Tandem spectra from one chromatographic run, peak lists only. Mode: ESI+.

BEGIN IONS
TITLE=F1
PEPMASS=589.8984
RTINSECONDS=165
589.896 53
532.821 42
527.060 44
516.814 61
514.821 73
512.810 94
470.859 42
469.002 45
468.012 56
462.079 49
441.111 48
432.898 52
430.856 100
428.852 43
395.096 52
386.880 44
372.788 47
370.793 47
358.903 62
343.153 47
337.100 61
326.775 44
304.123 42
299.117 43
285.057 47
282.899 44
271.983 50
244.131 44
244.060 48
239.089 41
182.021 46
143.027 53
130.053 47
125.022 50
108.009 52
85.024 61
END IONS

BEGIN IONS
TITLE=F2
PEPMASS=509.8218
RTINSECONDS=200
433.862 39
432.862 16
431.946 14
431.863 100
430.855 28
429.866 36
374.786 43
373.794 12
372.834 12
372.790 81
370.791 87
339.218 12
338.870 12
293.870 40
291.872 40
290.858 12
279.118 12
275.183 16
274.119 12
271.093 13
251.038 12
226.935 12
221.139 16
216.914 13
214.060 13
206.063 12
203.874 12
192.058 12
177.065 13
175.113 14
157.168 12
156.071 12
146.057 12
140.078 12
107.048 12
96.039 12
END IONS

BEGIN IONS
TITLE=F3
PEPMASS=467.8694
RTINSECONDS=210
467.871 16
436.178 14
434.080 13
415.108 16
409.152 13
391.942 14
389.908 25
389.819 25
388.908 21
387.963 24
387.911 100
385.914 50
385.003 13
374.785 14
372.793 28
370.796 19
345.259 13
332.837 13
328.838 14
327.096 14
323.139 14
305.116 14
296.891 17
294.133 16
288.146 13
241.104 14
206.020 15
195.109 17
191.103 17
182.150 16
179.075 15
173.135 17
144.008 13
136.074 13
135.086 14
66.992 15
END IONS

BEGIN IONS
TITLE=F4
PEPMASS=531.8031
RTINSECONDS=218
499.315 10
497.301 12
457.120 14
453.848 17
452.853 12
451.852 11
433.856 17
432.748 12
429.864 18
427.200 11
414.807 12
414.778 14
412.786 11
412.730 12
396.771 34
395.774 25
394.766 61
392.773 25
374.777 11
372.785 19
352.123 10
332.865 14
330.856 15
316.846 19
314.845 100
312.846 88
289.062 10
250.075 11
247.110 11
237.114 12
214.191 18
193.118 12
170.078 11
157.067 11
155.087 13
152.052 10
END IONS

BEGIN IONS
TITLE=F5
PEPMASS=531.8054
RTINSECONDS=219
453.854 24
451.849 14
451.362 13
448.748 11
431.863 14
414.793 10
408.738 11
396.773 16
394.769 50
392.778 22
376.791 15
355.121 13
347.079 11
343.139 11
330.858 19
326.122 11
316.851 11
315.847 11
314.844 68
312.847 100
312.191 11
293.879 16
290.968 14
276.097 12
261.163 11
238.085 12
228.080 11
227.108 11
197.166 13
175.160 10
175.081 11
164.086 13
159.972 13
137.003 12
112.046 13
86.094 11
END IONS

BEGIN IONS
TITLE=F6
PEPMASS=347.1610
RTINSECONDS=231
315.131 15
275.166 12
270.955 13
269.119 14
267.157 13
267.127 11
243.130 15
243.108 13
232.074 15
225.096 19
224.091 95
223.947 11
221.014 14
216.873 13
207.117 11
205.114 17
199.074 12
195.042 12
193.060 13
185.977 12
185.102 12
179.070 13
178.085 14
164.069 100
161.037 16
159.028 13
138.069 17
137.064 12
136.075 14
134.057 11
127.031 11
121.123 14
105.071 13
83.045 11
79.076 11
61.911 11
END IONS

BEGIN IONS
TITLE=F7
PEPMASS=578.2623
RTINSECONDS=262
578.263 100
572.259 10
473.037 11
452.935 10
447.115 11
423.101 11
414.185 10
413.181 48
403.103 10
397.206 11
359.186 11
343.191 11
337.145 12
336.140 16
335.134 44
325.003 9
288.133 9
284.957 9
266.128 10
263.824 10
261.157 10
250.900 10
249.112 15
248.104 18
241.132 9
231.131 9
225.121 9
202.087 12
201.141 10
185.076 11
184.976 10
163.857 9
150.104 11
132.948 11
123.041 8
99.047 14
END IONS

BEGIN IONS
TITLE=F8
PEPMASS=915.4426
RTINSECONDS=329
915.445 100
901.437 11
898.449 11
896.459 10
895.465 30
894.495 19
894.458 13
893.461 14
880.464 13
879.469 23
877.430 12
857.436 11
837.418 10
821.390 20
811.329 14
696.796 11
662.170 10
655.354 11
651.238 13
602.185 12
581.190 11
505.178 11
481.235 11
472.112 12
451.185 10
437.196 11
429.096 10
421.214 16
407.144 10
391.241 13
381.198 11
364.263 11
331.135 12
291.188 14
208.068 10
118.093 11
END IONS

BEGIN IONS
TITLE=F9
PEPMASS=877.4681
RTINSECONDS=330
877.463 100
862.443 17
861.438 17
860.468 17
859.457 28
821.418 13
820.425 17
819.421 37
797.320 11
761.419 18
760.431 21
742.405 12
704.375 11
703.384 10
702.387 17
667.353 17
666.425 18
666.364 13
665.336 21
636.153 12
550.321 11
548.309 12
519.390 11
497.236 18
479.217 15
440.179 16
439.184 28
421.165 10
398.673 11
338.252 11
318.125 11
289.139 12
261.107 11
210.223 13
188.092 11
157.033 11
END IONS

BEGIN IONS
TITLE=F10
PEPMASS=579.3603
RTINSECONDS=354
579.360 100
577.420 6
577.364 8
575.983 6
561.347 6
549.341 5
548.338 11
547.334 19
547.142 5
505.322 10
490.515 5
432.268 5
415.161 5
407.298 6
407.152 6
406.293 18
402.288 6
375.268 10
374.266 5
349.167 6
326.761 6
326.181 5
315.159 5
283.160 7
255.092 6
247.145 6
237.157 6
175.018 6
151.009 6
149.095 7
147.082 7
137.061 7
123.111 6
121.095 5
116.073 5
82.944 6
END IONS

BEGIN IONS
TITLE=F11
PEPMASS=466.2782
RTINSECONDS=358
466.277 100
448.246 11
429.281 13
427.195 15
380.217 10
378.218 13
363.747 13
354.002 11
342.094 12
339.206 12
323.186 11
321.203 14
311.998 12
299.111 13
272.111 12
268.041 11
267.072 10
265.055 13
251.164 14
239.105 12
238.104 10
219.092 10
211.147 14
208.995 12
198.111 12
194.077 14
190.052 16
189.149 14
173.134 15
170.052 10
168.037 13
154.073 12
128.104 14
111.071 18
110.068 13
48.904 13
END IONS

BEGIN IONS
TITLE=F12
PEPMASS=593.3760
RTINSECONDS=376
593.375 100
563.311 8
561.355 8
553.461 8
434.234 8
434.184 8
406.294 9
403.247 9
401.221 8
381.125 8
379.234 14
378.226 38
376.254 10
373.264 8
371.216 8
339.185 8
329.139 8
325.781 8
322.184 9
313.186 8
313.133 10
306.207 11
285.185 8
243.282 8
236.102 9
211.104 9
195.114 10
185.130 8
169.125 8
169.097 10
168.075 10
145.069 9
142.080 10
125.091 8
119.084 9
111.078 11
END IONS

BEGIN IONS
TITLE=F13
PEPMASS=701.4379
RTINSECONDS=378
701.439 31
635.247 11
583.235 12
527.208 15
493.073 11
466.132 11
460.309 11
432.244 11
422.231 14
417.254 11
417.213 11
408.317 11
406.267 16
405.267 19
404.250 14
397.231 19
396.226 100
385.222 11
383.216 12
381.205 19
373.250 11
371.220 23
370.204 18
352.192 11
351.244 19
344.197 17
339.200 22
337.111 20
315.199 11
273.148 13
254.036 13
241.107 13
237.081 12
203.066 13
162.091 12
121.099 11
END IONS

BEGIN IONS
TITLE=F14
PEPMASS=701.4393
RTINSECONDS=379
701.438 38
698.645 12
590.206 11
541.975 13
482.356 11
407.273 11
403.209 16
401.235 10
401.203 12
399.158 11
398.241 14
397.225 25
396.225 100
390.256 10
383.944 12
381.950 12
381.205 21
380.345 10
379.170 12
372.216 11
371.218 36
370.210 13
369.889 15
366.218 18
351.212 10
350.231 16
329.210 11
317.178 13
277.142 11
273.146 22
239.997 14
228.074 11
200.119 12
199.052 12
191.101 17
148.034 11
END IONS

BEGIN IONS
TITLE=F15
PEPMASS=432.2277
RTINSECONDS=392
432.226 100
410.391 2
397.252 5
396.250 9
390.326 2
382.041 2
378.923 2
349.108 2
337.243 2
337.203 2
334.053 2
319.099 3
283.212 2
280.255 2
280.131 2
274.115 2
270.138 2
259.076 2
257.134 2
246.068 3
223.753 2
218.125 2
217.125 3
187.074 2
183.855 3
172.114 2
169.019 2
165.070 2
161.097 2
148.084 2
147.089 5
129.066 2
119.084 2
115.109 2
106.071 2
105.065 2
END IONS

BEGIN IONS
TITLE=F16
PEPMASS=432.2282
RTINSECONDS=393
432.229 100
397.257 15
396.818 4
396.252 15
351.173 5
337.766 3
331.718 4
327.240 5
317.116 6
314.775 3
304.297 4
282.045 4
276.120 4
267.024 4
266.994 3
265.159 4
253.223 4
226.124 4
221.254 4
219.101 5
215.152 4
211.089 5
191.126 5
167.004 5
164.105 4
157.093 4
150.092 4
147.077 4
135.079 3
129.071 4
128.052 4
122.059 4
119.082 4
98.058 5
95.079 4
93.072 4
END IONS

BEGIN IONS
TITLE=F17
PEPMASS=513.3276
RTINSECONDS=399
513.325 14
505.896 5
480.340 6
442.218 6
418.286 11
417.342 5
417.280 26
416.276 100
409.232 5
401.219 5
401.149 5
392.233 6
389.105 5
373.290 7
373.228 5
371.227 7
369.185 6
363.095 5
337.042 5
329.202 6
322.188 5
317.209 5
304.120 5
301.135 12
296.199 5
255.136 6
230.986 6
226.126 7
225.116 7
204.061 5
187.145 5
183.117 6
167.042 5
166.078 5
166.050 5
137.068 6
END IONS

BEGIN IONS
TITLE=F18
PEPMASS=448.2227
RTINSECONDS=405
448.223 100
446.392 6
446.245 13
421.242 6
413.252 6
412.254 9
411.830 6
410.267 7
409.228 7
395.239 8
388.235 7
384.251 7
364.195 11
345.237 6
337.161 6
335.160 10
327.157 6
320.229 8
304.190 9
300.953 6
289.197 6
256.179 6
215.053 6
203.173 6
192.144 7
187.150 12
179.145 7
171.057 9
163.077 6
149.093 6
147.112 9
135.077 13
116.036 6
109.059 7
108.085 7
77.042 7
END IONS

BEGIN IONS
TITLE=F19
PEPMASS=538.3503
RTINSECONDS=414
538.350 30
522.099 5
521.342 19
520.399 7
520.338 100
507.249 5
476.103 5
422.312 5
398.943 5
398.300 6
393.235 5
384.743 6
384.241 6
383.239 14
382.230 41
361.375 5
355.226 7
332.268 5
321.198 6
313.155 5
308.274 5
304.193 7
254.030 5
253.118 6
241.932 5
237.087 5
211.039 4
207.057 5
184.125 5
180.080 5
171.119 5
135.084 6
133.098 5
93.068 7
89.056 5
80.945 5
END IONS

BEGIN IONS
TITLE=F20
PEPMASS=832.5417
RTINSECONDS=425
830.661 12
829.638 13
816.445 11
794.628 10
794.471 14
738.062 10
688.482 29
687.478 30
686.483 86
670.471 11
669.476 26
668.477 100
652.472 12
651.463 62
650.523 22
650.464 92
633.464 17
632.455 11
595.403 15
594.395 13
518.395 15
407.056 11
404.312 24
402.158 10
401.229 10
369.254 11
359.310 10
344.205 79
328.903 12
245.087 10
192.152 12
177.110 11
167.106 12
163.150 11
149.134 11
114.932 10
END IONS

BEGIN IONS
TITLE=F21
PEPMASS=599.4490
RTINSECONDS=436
599.449 81
597.266 20
579.267 11
555.276 17
554.283 60
553.279 100
552.292 14
521.259 17
503.365 14
503.334 12
503.241 18
482.247 18
480.259 11
466.232 13
427.249 13
395.156 12
390.224 12
361.234 12
312.259 15
311.257 33
272.167 12
239.137 12
237.132 11
233.169 13
227.138 12
225.219 11
225.120 11
211.112 11
199.055 12
197.130 12
196.887 14
196.115 11
185.097 14
177.091 13
175.119 11
165.075 12
END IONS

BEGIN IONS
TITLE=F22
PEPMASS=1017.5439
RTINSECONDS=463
878.993 11
810.983 11
788.559 13
788.386 11
742.897 12
714.366 10
613.466 20
601.267 10
572.629 10
562.329 10
549.309 38
548.393 13
548.304 100
548.207 11
535.124 11
513.099 11
487.086 10
472.234 11
471.249 14
470.250 16
451.311 10
443.047 14
419.245 10
401.257 10
398.280 12
373.183 11
371.240 11
368.242 11
331.819 10
319.223 11
227.066 10
224.977 14
183.109 10
176.069 11
145.095 10
120.079 21
END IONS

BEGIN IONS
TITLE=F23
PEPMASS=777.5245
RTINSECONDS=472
777.522 100
775.615 30
774.617 16
737.377 12
715.975 10
632.509 10
632.389 10
621.370 11
469.339 11
469.150 11
448.664 9
432.697 16
432.008 11
430.844 11
381.950 10
380.318 10
376.243 11
372.736 15
354.762 9
344.234 11
330.040 10
329.149 12
286.146 10
277.278 11
274.195 10
263.124 12
256.819 15
244.139 9
236.921 10
218.119 11
202.163 10
198.853 11
196.862 15
187.148 11
115.056 9
80.947 10
END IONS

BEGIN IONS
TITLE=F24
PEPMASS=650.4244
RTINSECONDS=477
650.425 100
636.711 12
632.240 14
622.235 18
621.212 11
617.427 12
614.970 10
587.438 14
566.242 10
565.257 11
561.285 14
550.258 10
489.244 13
433.427 10
416.443 12
382.225 11
380.202 13
365.897 10
364.700 10
342.168 10
339.171 12
305.290 10
284.165 13
283.155 20
256.819 12
205.148 11
199.145 11
194.014 13
177.068 10
169.063 11
164.933 12
147.044 15
143.079 12
139.150 11
135.121 10
109.067 14
END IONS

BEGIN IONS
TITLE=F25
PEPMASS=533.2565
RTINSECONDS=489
533.255 39
525.225 15
518.233 30
516.246 55
515.242 100
507.357 12
506.264 19
505.261 35
503.224 12
501.218 12
500.325 15
500.211 21
490.261 12
488.220 17
487.237 15
477.271 12
473.353 14
457.246 12
432.219 16
379.172 14
371.202 14
358.245 12
355.073 12
345.127 16
339.273 13
337.226 18
308.756 14
282.275 13
263.143 15
253.207 17
171.101 12
147.114 14
147.097 13
132.083 14
123.049 12
82.946 13
END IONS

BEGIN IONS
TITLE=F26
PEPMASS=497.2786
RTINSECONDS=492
497.279 100
495.363 8
495.274 12
493.656 10
466.304 8
465.335 9
463.215 8
442.215 15
441.216 34
433.295 8
401.310 11
398.313 8
389.272 9
373.857 14
372.290 12
365.183 9
359.266 12
355.223 9
332.780 8
309.109 8
308.107 11
303.026 8
296.090 8
279.926 9
251.045 8
235.044 8
230.166 12
225.005 8
193.079 9
190.056 12
178.019 10
175.071 10
157.109 8
125.058 15
119.080 9
100.078 14
END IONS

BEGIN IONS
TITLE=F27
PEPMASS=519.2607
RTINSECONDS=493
519.262 100
517.364 8
503.287 7
501.406 9
491.811 7
459.287 7
457.367 8
455.359 6
441.368 7
414.336 7
407.273 9
380.222 7
371.252 9
331.107 9
311.273 6
308.114 7
281.235 9
256.030 6
244.866 9
235.126 7
215.141 7
215.106 8
211.064 6
193.887 7
192.034 8
190.113 10
182.103 8
169.045 10
167.113 8
163.151 7
158.162 7
153.123 6
152.074 6
140.903 8
123.072 6
93.076 11
END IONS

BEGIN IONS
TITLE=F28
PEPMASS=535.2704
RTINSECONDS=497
535.271 100
533.248 11
518.260 3
516.242 5
515.318 3
515.246 4
508.281 7
507.341 4
507.279 21
506.238 5
471.128 4
462.290 3
461.543 3
455.219 3
448.203 3
447.272 5
447.219 13
436.256 5
435.252 10
434.240 5
409.177 4
365.247 3
329.726 4
327.219 3
300.323 4
275.157 4
239.151 3
239.093 4
237.240 3
183.096 4
179.142 3
167.038 3
143.027 4
142.901 3
126.029 3
86.060 4
END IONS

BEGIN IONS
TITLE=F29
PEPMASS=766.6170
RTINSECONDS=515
766.620 88
651.263 18
552.610 17
552.490 23
550.591 27
548.618 21
492.659 16
486.139 17
479.335 20
461.369 24
458.860 15
446.668 22
436.706 17
432.677 22
432.380 15
404.313 17
402.294 100
391.938 16
374.724 15
370.740 18
367.788 25
329.163 15
315.043 17
312.793 18
300.287 18
282.280 24
260.810 15
256.824 33
246.058 18
156.148 15
146.053 17
119.084 19
117.083 20
116.086 21
93.068 19
80.946 18
END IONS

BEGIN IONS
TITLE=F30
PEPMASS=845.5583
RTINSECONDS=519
845.559 100
841.572 14
821.800 13
757.447 18
732.393 19
580.674 14
578.698 19
577.450 16
525.745 14
524.468 17
523.673 19
523.465 42
495.252 13
476.677 18
474.790 13
467.726 13
430.902 13
430.689 13
428.685 14
426.236 17
395.228 17
357.877 15
347.121 14
346.079 27
345.079 79
312.171 16
305.148 15
283.161 14
258.818 21
256.814 34
250.803 16
233.021 15
226.178 15
217.155 14
200.863 14
157.106 13
END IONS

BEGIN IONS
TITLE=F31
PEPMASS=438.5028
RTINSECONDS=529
438.504 100
411.206 13
330.141 10
297.151 8
246.146 14
245.189 16
245.152 15
243.288 13
230.189 19
223.156 16
204.053 11
201.040 16
199.178 21
189.116 9
188.087 8
186.224 8
186.048 11
184.887 9
182.148 14
181.173 13
177.089 17
169.022 16
124.088 22
119.082 13
END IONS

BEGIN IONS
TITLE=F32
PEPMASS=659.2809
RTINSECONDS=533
659.282 100
656.441 10
630.404 11
630.271 9
629.254 20
628.261 18
627.242 14
601.384 9
585.263 18
577.284 14
551.325 11
547.290 10
542.221 10
541.214 11
538.305 9
536.973 12
531.265 10
514.441 9
512.292 9
500.665 11
490.818 10
487.332 11
439.418 9
428.354 9
420.120 11
382.231 12
374.228 11
343.219 9
339.114 17
321.240 9
316.155 10
221.088 11
212.988 9
191.084 12
147.077 9
131.084 12
END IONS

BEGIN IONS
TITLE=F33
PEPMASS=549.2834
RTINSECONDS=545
549.285 100
547.271 11
530.419 9
522.285 10
522.250 11
521.294 16
520.717 10
520.250 24
475.334 9
460.248 11
448.219 14
436.253 12
434.854 9
419.224 10
362.182 9
341.189 12
300.032 10
295.843 11
281.984 8
259.940 9
254.819 10
232.065 9
217.159 9
208.087 11
197.076 18
194.994 17
184.889 9
168.051 11
159.110 10
157.098 12
146.059 10
140.897 11
138.901 12
133.099 11
119.082 11
91.052 9
END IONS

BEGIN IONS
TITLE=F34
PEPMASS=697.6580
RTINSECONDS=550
695.171 12
627.330 11
621.380 12
619.394 12
605.360 12
582.404 13
564.558 18
559.228 13
542.257 11
541.198 15
526.195 12
508.355 11
495.321 16
479.344 15
467.304 11
415.745 15
409.233 13
403.319 13
389.197 12
362.317 36
361.328 21
360.404 12
360.324 100
360.011 13
359.171 12
345.245 13
338.351 13
321.255 13
301.222 17
251.858 11
210.080 15
157.076 13
154.162 12
142.901 12
135.114 11
96.086 14
END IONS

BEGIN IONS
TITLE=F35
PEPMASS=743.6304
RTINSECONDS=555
743.630 100
684.548 4
569.438 5
480.812 4
478.743 6
440.385 6
430.378 4
427.733 4
425.737 10
422.779 5
420.788 4
398.326 4
381.319 10
380.404 4
380.316 28
379.888 4
379.179 4
374.728 4
372.735 16
370.747 10
369.778 11
367.783 11
365.785 7
364.816 4
363.854 4
340.295 4
335.155 4
326.845 4
312.789 6
254.828 5
213.102 4
175.147 4
163.112 4
117.073 4
116.070 11
100.072 4
END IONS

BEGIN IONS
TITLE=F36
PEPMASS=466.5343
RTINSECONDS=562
466.534 100
461.440 3
434.159 4
413.223 2
408.095 3
385.777 3
314.775 3
308.085 3
307.677 2
307.116 2
299.046 3
288.086 4
270.011 4
244.859 3
243.282 8
242.284 3
237.050 3
218.005 3
217.046 3
215.135 2
214.241 3
213.090 3
198.862 2
175.034 2
165.134 4
163.074 2
149.132 3
149.057 3
147.114 3
139.021 2
124.093 4
123.118 3
112.995 3
107.085 3
85.096 3
80.943 2
END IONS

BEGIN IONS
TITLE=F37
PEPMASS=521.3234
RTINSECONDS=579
521.324 88
519.395 4
481.317 5
480.533 5
455.311 5
420.337 3
379.156 4
358.207 4
343.154 4
332.214 5
322.128 3
319.170 3
315.187 3
314.771 3
311.261 5
298.348 4
295.112 5
293.206 4
234.224 4
231.053 6
223.091 4
207.079 5
207.059 4
206.088 3
191.046 4
187.096 3
160.946 4
144.933 3
143.937 4
142.938 100
111.097 4
86.984 4
END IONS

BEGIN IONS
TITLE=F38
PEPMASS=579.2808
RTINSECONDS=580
526.131 8
525.461 11
524.329 13
523.330 17
522.330 45
521.326 100
515.488 10
449.337 10
391.273 10
380.151 10
369.220 10
367.202 13
351.109 9
344.237 10
336.135 9
323.232 13
302.120 11
281.284 8
280.314 9
269.136 8
269.035 11
265.139 10
256.829 11
256.275 11
243.213 9
231.207 9
214.092 10
211.043 12
205.093 10
200.873 9
180.996 10
180.176 14
164.920 10
142.936 52
103.045 8
73.096 8
END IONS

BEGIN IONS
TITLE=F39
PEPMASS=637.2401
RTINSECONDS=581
635.442 8
634.417 11
523.324 12
522.325 44
521.441 9
521.323 100
445.421 9
445.387 9
372.742 7
369.090 8
355.234 7
342.778 9
323.092 9
311.282 7
309.126 10
291.215 8
283.264 9
279.324 7
256.814 7
254.826 9
225.046 7
218.965 10
215.143 7
198.861 9
196.915 9
190.110 7
188.155 9
171.113 8
157.081 7
146.989 8
145.012 9
142.937 18
137.082 9
135.114 8
119.075 9
80.946 8
END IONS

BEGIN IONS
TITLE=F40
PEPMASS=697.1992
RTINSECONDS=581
694.500 13
596.447 11
581.283 18
580.501 10
579.290 18
558.284 11
539.345 10
524.349 11
523.326 15
522.326 64
521.323 100
481.243 13
420.769 10
419.140 12
401.863 10
369.115 10
347.324 10
342.300 14
337.262 12
311.202 12
284.105 10
262.160 11
256.822 14
243.230 19
214.014 13
211.086 11
159.120 12
148.114 12
147.015 16
138.906 10
130.098 11
126.082 16
125.058 12
121.101 11
119.030 13
86.100 9
END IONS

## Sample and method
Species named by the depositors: Porites
Instrument: maXis
Method: maXis QTOF
Data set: Coral Interface Metabolomics
Accession: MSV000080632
